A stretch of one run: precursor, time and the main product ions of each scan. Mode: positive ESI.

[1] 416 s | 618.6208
> 50 %:
356.160, 245.128, 217.134
20–50 %:
360.191, 357.164, 263.139
5–20 %:
503.226, 475.233, 361.194, 339.166, 259.109, 246.132, 218.138, 197.130

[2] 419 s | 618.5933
> 50 %:
356.160, 245.128, 217.134
20–50 %:
475.230, 360.191
5–20 %:
503.228, 476.237, 361.193, 357.163, 273.124, 263.139, 259.108, 246.131, 231.114

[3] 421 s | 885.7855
> 50 %:
586.286, 487.217
20–50 %:
699.368, 587.290, 558.290, 488.220, 459.222
5–20 %:
700.372, 671.372, 588.290, 559.294, 340.150, 300.192, 187.109

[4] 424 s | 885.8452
> 50 %:
586.286, 558.291, 487.217
20–50 %:
700.371, 699.369, 587.287, 559.293, 488.221, 459.222, 340.150, 187.107
5–20 %:
671.370, 460.227, 300.189

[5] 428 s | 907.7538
> 50 %:
886.474, 885.471
20–50 %:
887.473, 586.286, 487.217, 443.239
5–20 %:
700.370, 699.369, 681.391, 587.289, 558.294, 505.269, 488.220, 443.741

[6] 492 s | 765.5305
> 50 %:
293.132, 293.098, 236.110
20–50 %:
585.220, 567.211, 311.109
5–20 %:
586.222, 549.194, 398.174, 380.163, 294.136, 294.101, 275.087, 237.113

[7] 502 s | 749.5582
> 50 %:
293.132, 277.103, 236.110
20–50 %:
569.226
5–20 %:
570.230, 508.208, 382.179, 364.169, 294.135, 279.107, 278.105, 237.114, 216.087, 188.056

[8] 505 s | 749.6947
> 50 %:
293.132, 236.111
20–50 %:
569.227, 294.135, 277.103
5–20 %:
570.229, 508.209, 382.180, 364.169, 295.114, 278.106, 237.114, 216.086
≤ 5 %:
571.226

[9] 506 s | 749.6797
> 50 %:
293.132, 236.110
20–50 %:
569.226, 382.179, 277.103
5–20 %:
570.229, 508.209, 364.168, 295.114, 294.135, 237.113
≤ 5 %:
571.227, 383.182, 216.087

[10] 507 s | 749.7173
> 50 %:
293.132, 236.110
20–50 %:
569.225, 382.177, 277.102, 237.115
5–20 %:
570.228, 508.210, 364.168, 295.115, 294.135, 216.087
≤ 5 %:
571.232, 509.217

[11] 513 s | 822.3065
> 50 %:
585.221, 293.131, 293.098, 236.110
20–50 %:
586.226, 567.210
5–20 %:
568.211, 398.171, 380.163, 311.108, 294.136, 294.100, 237.115, 188.055

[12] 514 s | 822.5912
> 50 %:
585.220, 567.211, 293.132, 293.098, 236.111
20–50 %:
586.224, 380.163, 311.108
5–20 %:
568.212, 530.183, 398.173, 294.135, 294.102, 237.114

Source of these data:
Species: Sorangium cellulosum
Instrument: maXis 4G
Study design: Method development for SPL-MS2, a data acquisition approach for LC-MS2 of myxobacterial extracts, compared with standard auto-MS2. Two Sorangium cellulosum strains were grown in several media, and extracts pooled from three biological replicates were measured in technical triplicate, together with medium blanks.
Strain: So ceGT47
Medium: H medium
Method: auto-MS2
Extract: culture extract
Study: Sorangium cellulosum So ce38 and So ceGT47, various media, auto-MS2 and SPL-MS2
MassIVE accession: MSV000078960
